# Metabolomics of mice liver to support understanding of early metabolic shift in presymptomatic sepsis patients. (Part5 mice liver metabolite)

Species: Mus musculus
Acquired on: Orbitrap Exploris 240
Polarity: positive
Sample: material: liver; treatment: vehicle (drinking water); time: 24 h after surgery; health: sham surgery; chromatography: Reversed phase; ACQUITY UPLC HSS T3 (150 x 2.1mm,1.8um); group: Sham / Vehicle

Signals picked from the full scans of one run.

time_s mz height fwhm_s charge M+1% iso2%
338 530.264 2.1e5 5 2 54 -
338 376.263 2.0e5 3 2 37 -
338 290.171 1.4e5 3 - - -
339 302.196 9.9e5 3 - - -
339 295.129 6.2e5 3 1 15 -
339 275.100 4.1e5 3 - - -
339 136.076 2.1e5 4 - - -
339 136.112 7.9e4 12 - - -
340 281.150 1.0e6 4 1 17 -
340 332.170 8.6e5 3 1 16 -
340 153.041 1.4e5 3 - - -
340 291.071 1.2e5 4 - - -
340 335.704 1.2e5 3 - - -
340 465.743 9.8e4 4 - - -
341 89.060 7.6e5 4 1 5 -
341 133.086 6.8e5 4 - - -
341 217.105 3.1e5 4 - - -
341 177.112 2.7e5 4 - - -
341 100.076 1.9e5 51 - - -
341 527.338 9.2e4 3 3 93 -
341 201.123 8.8e4 6 - - -
341 137.046 5.8e5 4 - - -
341 251.077 4.9e5 4 - - -
341 292.133 3.0e5 3 - - -
341 273.060 2.4e5 2 - - -
341 324.155 2.1e5 4 - - -
341 241.116 1.4e5 3 - - -
341 494.261 1.3e5 3 - - -
341 247.129 1.0e5 3 - - -
341 241.215 1.0e5 3 - - -
341 173.128 9.4e4 4 - - -
341 189.123 8.4e4 3 - - -
341 576.297 7.8e4 3 - - -
342 377.146 4.3e5 3 1 17 -
342 468.245 1.4e5 4 1 32 -
342 444.293 1.1e5 3 - - -
343 382.180 1.8e5 3 - - -
343 505.611 1.5e5 3 3 62 -
343 616.322 1.1e5 4 3 93 -
343 318.191 8.5e4 3 - - -
344 225.121 2.7e5 3 - - -
344 233.149 2.3e5 3 - - -
344 373.281 1.0e5 4 - - -
344 72.081 2.7e5 4 - - -
344 229.118 2.3e5 4 - - -
344 268.127 1.8e5 3 - - -
344 317.161 1.5e5 2 - - -
344 315.109 1.1e5 4 - - -
344 228.134 9.1e4 3 - - -
345 384.772 9.4e5 3 2 47 -
345 69.045 5.3e5 7 - - -
345 256.850 2.7e5 3 - - -
345 354.079 2.7e5 3 - - -
345 286.176 1.7e5 3 - - -
345 522.666 1.5e5 3 3 83 -
345 331.234 1.1e5 5 - - -
345 413.607 9.8e4 3 3 84 -
346 300.202 2.8e5 3 - - -
346 283.175 1.4e5 4 - - -
346 369.219 1.2e5 3 - - -
346 365.182 9.6e4 3 - - -
346 275.124 7.9e4 3 - - -
346 261.145 5.6e5 3 1 12 -
346 281.150 2.8e5 3 - - -
346 283.104 2.7e5 3 - - -
346 279.134 1.6e5 9 - - -
346 359.240 8.5e4 6 - - -
346 162.076 8.5e4 3 - - -
347 302.160 9.4e5 3 - - -
347 350.153 6.1e5 3 1 19 -
347 360.213 2.2e5 3 - - -
347 401.287 1.5e5 3 - - -
347 423.223 8.6e4 3 - - -
348 90.055 7.3e5 3 - - -
348 243.134 7.1e5 3 1 12 -
348 242.150 6.3e5 3 1 12 -
348 184.097 3.9e5 3 - - -
348 258.074 3.4e5 3 - - -
348 282.143 2.0e5 5 - - -
348 246.114 1.3e5 3 - - -
348 221.116 1.1e5 3 - - -
348 269.159 4.7e5 5 1 12 -
348 501.754 1.0e5 4 2 72 -
348 333.156 9.9e4 3 - - -
349 179.070 7.7e5 3 - - -
349 249.127 4.4e5 3 - - -
349 218.079 2.9e5 2 - - -
349 136.076 2.7e5 3 - - -
349 311.160 2.0e5 2 - - -
349 137.060 1.4e5 3 - - -
349 114.066 9.2e4 139 - - -
349 517.275 8.1e4 3 2 82 -
350 221.170 3.5e5 3 - - -
350 265.122 3.3e5 3 - - -
350 234.177 1.1e5 3 - - -
350 193.138 1.0e5 3 - - -
350 254.094 9.1e5 3 - - -
350 189.123 6.4e5 3 - - -
350 256.091 2.7e5 2 - - -
350 247.129 2.7e5 4 - - -
350 206.139 2.0e5 5 - - -
350 143.118 1.9e5 3 - - -
350 458.309 8.2e4 3 - - -
351 120.081 3.0e5 6 - - -
351 501.314 2.6e5 3 - - -
351 477.235 2.1e5 4 1 23 -
351 523.257 1.9e5 3 - - -
351 104.071 1.5e5 4 - - -
351 354.195 1.1e5 3 - - -
351 300.155 9.9e4 3 - - -
352 132.102 7.0e5 4 1 8 -
352 373.244 4.9e5 3 1 18 -
352 157.134 2.2e5 3 - - -
352 274.176 1.6e5 4 - - -
352 185.128 1.4e5 4 - - -
352 296.158 8.9e4 3 - - -
353 401.287 1.3e5 4 1 21 -
353 115.039 1.0e5 3 - - -
353 290.171 4.7e5 3 - - -
353 256.850 4.5e5 3 3 38 -
353 312.153 4.4e5 3 - - -
353 300.217 3.0e5 3 - - -
353 255.132 1.9e5 3 - - -
353 306.145 1.3e5 3 - - -
353 252.109 1.3e5 5 - - -
353 215.139 1.1e5 3 - - -
353 692.373 9.4e4 3 - - -
353 201.123 8.6e4 6 - - -
354 118.086 9.3e5 78 - - -
354 417.246 3.0e5 3 - - -
354 444.222 1.8e5 3 2 50 -
355 225.121 4.0e5 3 - - -
355 269.159 3.6e5 3 - - -
355 314.716 3.5e5 3 - - -
355 347.193 2.8e5 3 - - -
355 369.175 2.8e5 3 - - -
355 281.099 2.6e5 3 - - -
355 254.094 2.4e5 3 - - -
355 331.198 1.7e5 3 - - -
355 333.192 1.6e5 3 - - -
355 253.128 6.0e5 3 1 12 -
355 308.197 5.2e5 3 - - -
355 270.155 1.8e5 3 - - -
355 350.171 1.5e5 2 - - -
355 437.251 9.3e4 3 - - -
356 242.666 6.2e5 3 - - -
356 159.102 3.1e5 3 - - -
356 258.170 2.4e5 3 - - -
356 499.251 1.8e5 3 - - -
356 85.065 1.3e5 3 - - -
356 484.324 1.2e5 3 - - -
356 427.140 1.0e5 3 - - -
357 313.122 2.0e5 3 - - -
357 344.211 1.6e5 2 - - -
357 264.188 1.1e5 3 - - -
357 250.093 5.3e5 3 - - -
357 288.192 5.2e5 3 - - -
357 344.228 3.2e5 3 - - -
357 310.174 2.2e5 3 - - -
357 199.144 1.8e5 2 - - -
357 526.361 1.3e5 3 1 37 -
357 201.069 1.2e5 3 - - -
357 248.095 1.0e5 3 - - -
358 361.198 2.8e5 3 - - -
358 450.209 2.7e5 3 2 49 -
358 540.179 1.7e5 3 - - -
358 350.217 1.4e5 3 3 68 -
359 336.203 9.7e5 3 1 16 -
359 467.961 4.7e5 3 3 71 -
359 165.112 1.5e5 3 - - -
359 183.149 1.4e5 3 - - -
359 701.438 1.2e5 3 - - -
359 708.371 1.1e5 3 3 125 -
359 501.303 2.3e5 3 - - -
359 603.829 1.9e5 3 - - -
359 658.342 1.8e5 3 - - -
359 523.285 1.4e5 3 1 39 -
359 542.042 1.3e5 3 - - -
360 256.175 8.8e5 3 1 11 -
360 233.150 7.3e5 3 - - -
360 133.086 6.0e5 3 - - -
360 251.106 3.2e5 3 - - -
360 261.131 2.2e5 3 - - -
360 177.112 1.9e5 3 - - -
360 255.131 1.6e5 3 - - -
360 362.538 1.4e5 3 - - -
360 462.238 1.4e5 3 - - -
360 195.113 1.1e5 3 - - -
361 538.810 9.8e5 3 2 56 -
361 267.134 3.0e5 3 - - -
361 219.134 2.1e5 3 - - -
361 475.265 1.7e5 3 2 59 -
361 364.755 1.6e5 3 - - -
361 274.212 1.6e5 3 - - -
361 229.118 1.2e5 3 - - -
361 685.615 1.2e5 3 - - -
361 201.123 1.0e5 3 - - -
361 359.229 9.8e4 3 - - -
361 526.863 8.1e4 7 - - -
362 302.207 3.8e5 3 - - -
362 434.249 2.5e5 3 2 44 -
362 296.158 2.1e5 3 - - -
362 221.096 1.7e5 3 - - -
362 351.243 1.5e5 4 3 77 -
362 470.633 1.4e5 3 - - -
362 553.801 1.4e5 3 - - -
362 450.218 1.2e5 3 - - -
362 373.245 1.2e5 5 - - -
362 491.975 1.2e5 3 - - -
362 243.077 9.0e4 3 - - -
363 274.176 8.7e5 3 1 14 -
363 313.186 3.4e5 5 1 14 -
363 292.133 2.0e5 3 - - -
363 330.212 1.4e5 5 - - -
363 104.053 1.3e5 3 - - -
363 461.759 1.3e5 4 2 59 -
363 208.133 1.3e5 7 - - -
363 295.165 7.8e5 3 1 19 -
363 388.232 4.4e5 3 3 58 -
363 581.845 2.4e5 3 2 55 -
363 502.786 2.0e5 2 2 53 -
363 368.703 1.6e5 3 - - -
363 373.233 1.2e5 3 - - -
363 472.633 1.0e5 3 3 84 -
363 771.154 1.0e5 3 - - -
364 606.877 1.6e5 3 - - -
364 260.160 1.4e5 3 - - -
364 347.145 1.2e5 3 - - -
364 244.154 1.1e5 3 - - -
364 466.273 9.8e4 3 - - -
365 280.129 8.6e5 3 1 13 -
365 423.001 4.9e5 3 2 45 -
365 435.271 3.7e5 3 - - -
365 525.651 1.4e5 3 3 108 -
365 407.265 8.9e4 3 - - -
366 300.199 9.7e5 3 2 33 -
366 563.666 9.4e5 3 3 104 -
366 511.250 2.1e5 3 2 60 -
366 328.160 1.2e5 3 - - -
366 449.258 1.2e5 3 - - -
366 336.159 8.0e4 3 - - -
366 609.848 6.6e5 3 2 67 -
366 599.390 5.4e5 4 1 34 -
366 406.901 2.6e5 3 3 63 -
366 274.213 2.3e5 3 - - -
366 157.083 2.0e5 6 - - -
366 544.280 1.4e5 5 2 60 -
366 614.343 1.1e5 3 3 70 -
367 294.145 7.7e5 3 1 14 -
367 574.329 5.4e5 3 2 68 -
367 497.278 3.4e5 3 2 53 -
367 427.257 3.4e5 3 - - -
367 397.994 2.7e5 3 - - -
367 398.245 2.6e5 3 - - -
367 388.254 2.6e5 3 - - -
367 383.222 2.2e5 3 - - -
367 117.091 2.1e5 7 - - -
367 530.323 2.0e5 3 3 70 -
367 247.165 1.7e5 3 - - -
367 95.086 1.5e5 7 - - -
367 359.265 1.4e5 3 - - -
367 326.168 1.2e5 3 - - -
367 277.118 1.1e5 3 - - -
368 223.108 4.0e5 3 - - -
368 222.149 3.5e5 3 - - -
368 113.096 3.0e5 5 - - -
368 158.118 2.7e5 5 - - -
368 393.221 2.0e5 5 - - -
368 601.332 1.9e5 3 - - -
368 115.075 1.6e5 4 - - -
368 177.112 1.6e5 4 - - -
368 396.213 1.5e5 3 - - -
368 468.767 1.2e5 3 - - -
368 688.923 1.0e6 3 2 74 -
368 235.111 9.2e5 3 - - -
368 225.121 7.0e5 5 1 10 -
368 203.139 6.0e5 3 - - -
368 237.106 3.6e5 3 - - -
368 254.094 3.6e5 3 - - -
368 313.186 3.3e5 3 - - -
368 401.251 2.6e5 2 - - -
368 257.093 2.2e5 3 - - -
368 276.134 1.9e5 5 - - -
368 164.074 1.6e5 3 - - -
368 175.090 7.9e4 46 - - -
369 314.181 4.9e5 3 - - -
369 297.154 4.2e5 3 - - -
369 474.292 4.0e5 3 - - -
369 227.079 3.8e5 3 - - -
369 525.272 2.9e5 3 - - -
369 508.272 1.8e5 4 - - -
369 395.732 1.6e5 3 2 49 -
369 305.022 1.6e5 3 - - -
369 262.119 1.3e5 4 - - -
370 387.272 1.0e6 3 - - -
370 199.058 9.9e5 6 1 7 -
370 295.165 8.8e5 3 - - -
370 690.637 5.6e5 3 2 54 -
370 545.818 5.2e5 3 2 53 -
370 690.387 3.7e5 3 2 125 -
370 283.129 3.0e5 3 - - -
370 552.912 2.8e5 3 - - -
370 130.086 2.6e5 4 - - -
370 253.152 2.5e5 3 - - -
370 552.711 2.5e5 3 - - -
370 282.170 1.8e5 4 - - -
370 387.295 1.7e5 3 - - -
370 553.112 1.4e5 3 - - -
370 417.235 1.4e5 2 - - -
370 677.390 1.3e5 3 3 88 -
370 352.186 1.3e5 4 - - -
370 179.128 1.2e5 5 - - -
370 920.512 1.1e5 3 - - -
370 251.137 1.1e5 3 - - -
370 570.316 9.6e4 3 - - -
370 184.144 8.7e4 5 - - -
370 247.165 5.1e5 3 - - -
370 392.904 4.8e5 3 3 60 -
370 415.748 4.7e5 3 2 44 -
370 302.219 4.7e5 3 - - -
370 708.076 4.1e5 3 3 119 -
370 368.229 3.5e5 3 - - -
370 531.309 2.1e5 3 2 98 -
370 712.395 1.8e5 3 - - -
370 444.264 1.7e5 3 2 53 -
370 592.016 1.6e5 3 3 85 -
370 290.171 1.4e5 7 - - -
370 588.852 1.1e5 3 - - -
370 134.081 8.0e4 3 - - -
371 192.069 3.0e5 3 - - -
371 144.065 2.8e5 3 - - -
371 324.155 2.4e5 3 - - -
371 531.560 2.3e5 3 - - -
371 312.153 1.7e5 3 - - -
371 174.058 1.3e5 2 - - -
371 712.144 1.1e5 3 2 119 -
371 150.058 8.6e4 5 - - -
372 516.814 4.7e5 3 2 56 -
372 382.227 4.5e5 3 2 45 -
372 166.086 4.5e5 3 - - -
372 209.138 3.6e5 3 - - -
372 454.264 1.6e5 2 - - -
372 296.158 1.6e5 3 - - -
372 259.105 1.4e5 3 - - -
372 274.176 1.3e5 3 - - -
372 410.719 1.2e5 2 - - -
372 177.076 1.1e5 4 - - -
372 450.949 8.8e4 3 - - -
372 168.099 3.3e5 3 - - -
372 594.846 2.1e5 3 2 54 -
372 473.761 1.8e5 3 - - -
372 282.142 1.8e5 3 - - -
372 649.347 1.4e5 3 3 106 -
372 171.115 1.3e5 2 - - -
372 208.133 1.2e5 5 - - -
373 300.700 5.8e5 3 - - -
373 599.390 5.7e5 3 1 39 -
373 371.716 3.5e5 3 2 39 -
373 472.240 2.8e5 3 - - -
373 265.122 2.2e5 3 - - -
373 593.345 1.0e5 4 - - -
374 509.793 6.5e5 3 2 60 -
374 135.102 5.8e5 3 - - -
374 73.065 3.1e5 3 - - -
374 233.149 2.9e5 3 - - -
374 534.813 2.8e5 3 2 80 -
374 305.161 2.4e5 3 - - -
374 374.239 2.4e5 4 - - -
374 616.856 2.3e5 3 2 76 -
374 712.748 2.1e5 3 3 121 -
374 289.116 2.1e5 4 - - -
374 432.281 1.8e5 3 - - -
374 549.986 1.6e5 3 3 94 -
374 408.740 1.6e5 3 - - -
374 357.212 1.5e5 4 - - -
374 411.572 1.3e5 3 - - -
374 520.784 1.2e5 3 2 42 -
374 588.322 1.1e5 4 - - -
374 196.097 9.3e4 3 - - -
374 535.565 8.0e4 3 - - -
374 535.064 3.7e5 3 - - -
374 380.229 2.9e5 3 2 43 -
374 415.261 2.8e5 3 - - -
374 312.153 1.3e5 3 - - -
374 471.279 8.3e4 3 - - -
375 657.976 8.1e5 3 - - -
375 658.176 7.8e5 3 - - -
375 658.377 5.3e5 3 - - -
375 822.217 4.4e5 3 2 57 -
375 657.775 4.2e5 3 1 30 -
375 548.481 2.9e5 2 3 71 -
375 442.790 2.4e5 3 - - -
375 821.968 2.4e5 3 2 152 -
375 548.314 2.2e5 3 3 124 -
375 658.577 2.0e5 3 - - -
375 240.079 1.8e5 3 - - -
376 295.129 5.4e5 3 - - -
376 261.127 5.3e5 3 - - -
376 277.118 5.2e5 3 - - -
376 523.822 3.9e5 3 2 62 -
